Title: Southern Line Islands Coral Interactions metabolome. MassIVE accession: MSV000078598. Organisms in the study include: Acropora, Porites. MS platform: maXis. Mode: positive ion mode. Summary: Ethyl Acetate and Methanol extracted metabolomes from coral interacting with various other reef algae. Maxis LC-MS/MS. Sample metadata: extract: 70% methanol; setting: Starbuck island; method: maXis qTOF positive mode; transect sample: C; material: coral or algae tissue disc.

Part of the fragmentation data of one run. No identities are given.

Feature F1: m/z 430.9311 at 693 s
226.9514;1000
158.9649;667
429.2756;211
429.3287;193
139.0008;167
173.1358;141
373.3107;141
373.2222;138
332.2043;133
295.1886;130

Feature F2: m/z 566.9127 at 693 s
158.9634;1000
226.9517;991
563.3776;353
564.3788;258
565.3599;233
422.4161;175
171.1017;172
113.0646;156
563.3238;156
70.0850;153

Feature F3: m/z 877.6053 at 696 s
215.1251;1000
217.1032;361
216.1304;189
215.0863;139
212.1178;110
226.9542;84
218.1083;80
213.1456;74
213.1144;72
362.9212;71

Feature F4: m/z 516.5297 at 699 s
459.3260;1000
513.3913;944
90.9831;873
514.3682;831
514.5460;817
486.7638;761
123.0844;718
215.1319;718
473.1164;704
347.2590;676

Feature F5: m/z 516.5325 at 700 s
158.9627;1000
450.2386;845
431.3436;722
514.4398;711
226.9505;700
403.3633;645
243.1346;622
175.0819;600
458.2644;600
306.3337;589

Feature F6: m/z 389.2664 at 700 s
387.2314;1000
184.9779;838
292.1700;811
347.1885;703
111.1134;689
175.1056;676
109.1063;662
208.1280;662
149.1356;635
335.2221;622

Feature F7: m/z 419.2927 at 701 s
417.2985;1000
199.0888;453
403.1991;413
359.2516;407
263.0924;400
417.2916;387
152.0445;340
417.3322;340
321.1393;334
371.2523;334

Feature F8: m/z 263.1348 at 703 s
219.8546;1000
190.9812;342
261.1204;342
178.0890;333
246.1449;325
261.2458;325
183.8292;316
229.8430;299
191.0692;273
247.1232;273

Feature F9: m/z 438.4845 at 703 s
214.2206;1000
436.2683;735
127.1158;687
418.3231;663
301.1755;651
192.1740;614
223.1307;614
275.0243;614
302.1123;602
276.1774;590

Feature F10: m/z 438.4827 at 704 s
172.1133;1000
351.0225;900
436.4651;900
95.0873;884
223.1633;867
173.1332;850
309.1653;850
163.0728;833
267.0619;833
215.2223;817

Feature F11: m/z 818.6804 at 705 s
522.5945;1000
226.9521;496
816.5730;372
494.5657;303
523.5905;282
459.3197;269
454.5027;248
205.0752;222
243.9369;214
362.9273;209

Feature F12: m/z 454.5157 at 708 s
226.2523;1000
254.2855;858
436.4872;751
258.2795;666
230.2479;589
437.4834;499
227.2551;496
255.2877;323
282.3155;230
259.2790;200

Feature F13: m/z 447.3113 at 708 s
445.2791;1000
445.3634;966
178.9889;578
319.1916;544
375.2056;483
333.1594;469
359.3000;442
165.0878;374
175.0354;374
189.0855;367

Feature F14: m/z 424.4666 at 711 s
172.1710;1000
186.1835;926
261.2139;605
163.1365;593
305.1959;593
82.9267;568
123.0801;556
334.2282;556
253.2370;543
292.2213;543

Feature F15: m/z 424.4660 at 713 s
172.1674;1000
422.2312;487
115.0669;435
295.1747;428
323.2003;363
282.1096;344
237.1080;337
177.0890;324
254.1496;311
213.1569;299

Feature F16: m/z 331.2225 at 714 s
329.1915;1000
173.0543;434
284.2998;398
289.1630;398
115.0732;381
193.0797;363
196.0976;327
206.1539;319
104.9919;310
315.1427;310

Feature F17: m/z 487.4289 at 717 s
485.4004;1000
485.3230;973
443.3055;737
418.3057;724
123.0866;684
287.2814;684
467.2813;671
359.1837;658
217.0396;644
428.8051;644

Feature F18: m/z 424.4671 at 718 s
172.1691;1000
107.0868;310
147.9084;261
181.0784;255
345.2409;255
351.1796;245
122.0599;239
179.1746;239
365.1916;239
357.1538;228

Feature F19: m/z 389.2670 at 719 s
387.2360;1000
188.9904;625
261.1382;625
331.2146;625
329.2543;591
187.1498;579
177.0838;557
177.1262;545
223.0980;545
153.0474;523

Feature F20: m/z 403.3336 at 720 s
275.1629;1000
205.0841;869
345.2332;857
401.3038;834
162.0679;774
317.2442;774
331.2049;714
218.1051;655
164.9207;595
181.1647;595

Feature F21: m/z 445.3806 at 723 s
387.2482;1000
443.3322;962
273.1431;912
121.0746;725
371.2374;712
228.1055;662
123.0784;650
319.1489;637
333.1630;637
385.3431;637

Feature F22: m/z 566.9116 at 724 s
226.9505;1000
158.9635;320
282.3167;149
564.3793;118
565.3622;103
254.2855;85
511.5631;83
284.2870;68
497.2160;63
97.0675;60

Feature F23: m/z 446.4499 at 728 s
297.1630;1000
315.1731;818
175.0327;779
357.2794;779
444.7883;754
399.2321;727
429.3013;727
233.0811;715
263.0905;688
160.9734;676

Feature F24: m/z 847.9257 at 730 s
424.4497;1000
425.4534;443
522.5980;252
226.9475;116
523.5975;101
430.9257;95
227.0094;73
426.4562;71
223.0058;69
498.8967;66

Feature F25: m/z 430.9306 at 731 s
226.9510;1000
158.9636;896
90.9754;198
429.2811;191
365.1929;172
429.3220;156
429.3698;137
404.3963;126
159.1293;123
181.0788;123

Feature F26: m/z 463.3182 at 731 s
461.2698;1000
461.3548;917
401.2977;524
335.1784;462
148.1212;428
269.2977;414
404.3203;414
460.3405;400
373.3411;393
405.2573;386

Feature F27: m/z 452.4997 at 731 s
228.2356;1000
226.2496;834
450.2821;790
230.2512;703
436.4800;630
449.2336;565
111.1174;377
389.2396;355
65.8988;348
256.2641;348

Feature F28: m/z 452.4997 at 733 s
228.2327;1000
256.2638;591
312.3215;350
436.4899;308
229.2353;287
450.2876;278
258.2750;274
375.2160;274
393.2194;253
273.9356;249

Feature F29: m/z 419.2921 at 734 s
417.3360;1000
349.1736;926
417.2245;905
417.2906;842
361.2303;748
293.1269;706
377.2338;663
176.0779;579
359.1791;547
233.1213;537

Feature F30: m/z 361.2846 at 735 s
158.9651;1000
223.0957;756
271.0632;707
111.0436;671
121.1045;646
241.1697;597
119.0804;585
127.1107;549
67.9058;524
205.0773;524

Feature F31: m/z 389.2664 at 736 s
387.2324;1000
163.0699;545
387.2853;422
297.2054;415
49.9356;376
387.4388;311
123.0449;305
167.1155;299
387.1763;299
119.0091;292

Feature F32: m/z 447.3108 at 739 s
445.2766;1000
445.3253;979
445.3651;510
445.2446;468
195.1060;447
89.8891;411
235.1264;404
399.3017;397
326.2168;369
163.1516;355

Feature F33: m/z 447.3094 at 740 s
445.3295;1000
445.2704;811
249.0720;472
317.2050;453
237.1530;434
385.3083;415
387.3152;396
387.2834;390
125.1103;371
138.0654;358

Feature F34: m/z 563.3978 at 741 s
226.9496;1000
158.9624;422
561.3096;371
561.4541;275
560.5044;217
284.2953;212
510.5553;210
561.4067;210
282.3116;198
561.3676;157

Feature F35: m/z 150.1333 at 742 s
135.1028;1000
120.0775;696
134.0942;640
133.0769;616
106.0629;592
132.0793;424
80.9946;392
119.0717;360
120.0598;320
132.8788;320

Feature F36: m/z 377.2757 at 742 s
375.2406;1000
175.9410;403
217.1678;395
107.9656;380
232.1656;380
309.1715;333
359.2544;326
127.1087;318
179.1046;318
359.1854;318

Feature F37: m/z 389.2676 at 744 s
387.2389;1000
387.2022;782
178.9885;674
344.0794;598
149.0270;576
133.0237;543
164.0753;533
184.9774;533
123.0819;522
291.1155;522

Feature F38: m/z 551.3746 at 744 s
492.5504;1000
254.2744;827
282.3142;609
268.2997;556
270.3172;549
549.3639;541
464.5242;511
534.5629;504
548.6033;474
548.8470;474

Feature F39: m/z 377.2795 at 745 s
375.2387;1000
319.1655;447
209.1509;431
307.1869;390
321.1705;390
239.1285;374
291.2276;374
172.1181;366
207.1036;366
243.1339;366

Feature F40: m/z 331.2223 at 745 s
165.1328;1000
229.1073;979
329.1819;979
241.2822;896
321.8065;896
210.1052;750
184.1099;729
185.1294;729
91.0533;708
103.0090;708

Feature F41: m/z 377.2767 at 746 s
375.2463;1000
375.1611;580
319.1804;529
193.0800;446
261.1396;433
189.0031;363
375.2047;344
179.1050;338
317.2181;331
221.1194;306

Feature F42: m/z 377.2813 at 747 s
375.2139;1000
375.2458;759
312.1539;406
195.0929;368
125.1021;361
301.1338;353
237.1120;346
191.0632;338
209.1196;331
309.1514;331

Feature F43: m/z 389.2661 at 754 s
387.2320;1000
333.3244;637
329.2490;596
279.2141;586
316.2203;545
317.1837;545
164.0826;525
195.0977;525
273.1677;525
234.1192;505

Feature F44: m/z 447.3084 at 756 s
445.3646;1000
445.2403;828
445.2797;817
445.3331;761
163.0719;489
178.9887;478
361.2706;383
277.1425;372
387.2870;345
387.2351;333

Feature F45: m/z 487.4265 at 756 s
485.3961;1000
199.0006;686
375.2106;639
427.2338;605
160.0462;593
431.3139;582
317.0984;570
485.2931;570
419.3512;558
221.1093;547

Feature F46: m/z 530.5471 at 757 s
226.9510;1000
527.3856;960
527.4631;960
317.0749;842
319.2120;842
528.4551;697
250.1136;684
191.0991;658
241.0995;658
178.0941;645

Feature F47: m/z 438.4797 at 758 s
436.2754;1000
186.1864;786
381.1701;455
221.1100;446
357.9578;428
240.2778;420
418.2975;420
436.4417;411
149.1279;393
177.0860;393

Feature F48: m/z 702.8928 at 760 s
226.9497;1000
362.9236;329
294.9360;209
430.9077;138
158.9609;129
699.6333;114
699.9699;113
700.6055;99
699.4395;96
228.9526;95

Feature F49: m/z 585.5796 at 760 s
583.5387;1000
583.4692;647
583.3854;587
583.8895;557
553.3694;527
403.3108;515
226.9492;485
554.3680;419
583.3210;359
251.1226;335

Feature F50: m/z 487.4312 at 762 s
485.3532;1000
375.2579;787
389.2564;777
291.1902;745
214.0087;734
431.2390;692
485.3881;660
45.9456;532
445.2777;532
172.1181;521

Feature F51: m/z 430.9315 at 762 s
158.9634;1000
429.2534;234
373.3020;158
429.3302;158
226.9457;156
159.9645;146
124.1241;114
391.1891;91
207.1009;89
158.9859;87

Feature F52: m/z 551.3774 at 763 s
254.2834;1000
549.3605;714
282.3201;634
549.3238;549
518.3575;439
216.9215;433
548.8551;421
492.5514;409
482.2609;378
464.5544;354

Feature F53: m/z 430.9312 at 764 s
158.9633;1000
429.2320;332
226.9528;302
429.2901;255
296.1874;199
123.0798;192
221.1546;192
373.3446;188
415.2848;184
429.3439;184

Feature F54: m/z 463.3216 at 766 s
461.3515;1000
461.2812;808
461.2413;788
460.3458;677
154.1006;555
301.1064;555
237.1064;535
406.2438;535
225.2495;525
405.2587;525

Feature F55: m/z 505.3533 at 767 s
503.2948;1000
485.3910;658
503.4058;627
503.3730;347
221.1140;342
502.3577;326
257.2757;311
467.2220;306
489.3501;306
116.1093;290

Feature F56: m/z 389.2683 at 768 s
387.2405;1000
188.9846;698
193.0807;613
333.1764;528
273.1174;509
317.2253;500
122.0580;481
263.1708;481
139.0693;462
125.0958;444

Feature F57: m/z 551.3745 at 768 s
549.3505;1000
254.2857;532
549.4534;481
255.2861;436
226.9510;429
249.1903;397
493.5716;353
364.2117;346
271.1703;340
207.0963;333

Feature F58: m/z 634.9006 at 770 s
226.9507;1000
362.9268;123
158.9626;119
631.4021;93
282.3068;79
294.9307;79
419.1943;68
123.0434;66
124.0888;66
130.1632;66

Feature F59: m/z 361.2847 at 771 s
158.9625;1000
303.1484;372
359.2540;367
205.1153;287
209.0534;287
123.0379;271
90.9773;261
161.1341;255
319.1696;250
268.3043;234

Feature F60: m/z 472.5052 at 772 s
172.1144;1000
116.0554;885
190.9315;724
339.1396;609
341.1706;609
403.2045;609
206.1627;586
431.3127;586
470.3046;586
156.9799;575

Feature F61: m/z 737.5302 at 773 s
226.9477;1000
430.9154;754
735.4790;675
361.1662;485
735.3924;442
362.9311;380
407.2869;380
522.6017;356
409.2615;350
425.2467;337

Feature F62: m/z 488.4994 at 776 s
485.3538;1000
423.3201;595
431.3333;585
179.0643;553
155.0699;531
187.0373;531
251.0801;531
262.1107;531
427.2754;521
142.0342;500

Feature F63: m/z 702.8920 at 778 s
226.9503;1000
362.9263;214
430.9066;174
227.9573;141
699.5510;104
700.5699;93
699.6652;89
699.4826;87
700.7217;77
158.9625;75

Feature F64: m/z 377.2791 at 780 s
375.2432;1000
233.1251;453
375.1672;398
193.0824;383
220.2143;383
331.2574;375
209.0791;359
177.0946;344
261.2227;336
107.9527;328

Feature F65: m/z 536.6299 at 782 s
495.2527;1000
533.4477;732
133.0916;618
281.1367;618
482.5378;608
505.4660;598
516.8505;557
248.1190;546
418.2942;536
476.3075;536

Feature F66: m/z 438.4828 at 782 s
214.2140;1000
186.1862;831
187.1903;494
371.1585;494
229.2365;364
436.3132;364
123.0489;351
280.0038;351
391.2681;344
293.1330;338

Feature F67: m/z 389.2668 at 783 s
387.2357;1000
387.3168;392
317.2449;376
321.1743;360
235.1351;352
261.1485;352
370.3509;352
112.8592;344
137.0970;344
153.0767;344

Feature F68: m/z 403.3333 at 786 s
344.2122;1000
125.0998;667
315.1751;667
249.1203;654
107.0722;592
401.2603;592
169.0512;580
335.1127;580
331.1892;568
313.1773;543

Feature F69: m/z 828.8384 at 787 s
430.9117;1000
420.8838;961
226.9508;678
352.8957;594
362.9247;494
760.5823;461
490.8598;444
759.5708;400
319.2237;322
696.5093;317

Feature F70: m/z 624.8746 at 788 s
226.9501;1000
362.9303;947
294.9386;442
420.8870;427
352.8978;364
621.4235;346
430.9050;332
216.9248;311
621.2949;244
622.4237;223

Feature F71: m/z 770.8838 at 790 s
226.9522;1000
362.9274;481
430.9149;373
294.9387;127
498.9060;102
566.8965;97
158.9650;69
431.9144;57
227.9599;41
363.9294;39

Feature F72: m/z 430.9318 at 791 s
158.9647;1000
226.9525;297
90.9748;84
365.1084;82
104.9943;75
295.2029;68
130.9801;65
380.2152;65
385.6679;63
138.0688;57

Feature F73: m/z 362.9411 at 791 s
158.9643;1000
226.9533;424
90.9788;180
119.0878;135
127.1004;130
164.9262;130
218.8646;109
361.2121;102
305.1650;100
197.0808;97

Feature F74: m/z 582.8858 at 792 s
226.9507;1000
242.9253;620
470.7425;240
253.1449;236
525.3470;228
106.9523;203
133.0791;203
258.8999;194
450.2426;186
251.0150;181

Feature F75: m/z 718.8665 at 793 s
226.9528;1000
242.9292;812
378.8988;435
310.9093;388
174.1193;359
162.1388;335
380.8587;335
297.1066;323
237.1082;300
362.9221;294

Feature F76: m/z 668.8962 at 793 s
226.9487;1000
362.9301;725
430.9132;551
178.1209;480
649.4033;457
185.1349;409
215.1449;394
527.3837;370
634.8855;370
163.1287;362

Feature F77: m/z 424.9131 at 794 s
220.9327;1000
288.9232;802
250.9365;642
214.9142;444
304.9138;401
287.1834;383
254.0893;376
315.2278;346
318.8604;340
299.1477;327

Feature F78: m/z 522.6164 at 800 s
408.8554;1000
446.3613;1000
235.0073;981
399.9500;981
379.1863;944
265.0328;887
223.1514;868
249.1422;830
520.3045;830
128.0397;812

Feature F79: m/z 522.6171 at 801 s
430.8515;1000
519.6826;982
169.9606;929
205.1238;911
337.2875;893
283.1770;839
426.7753;839
378.7523;822
191.1791;768
322.8712;768
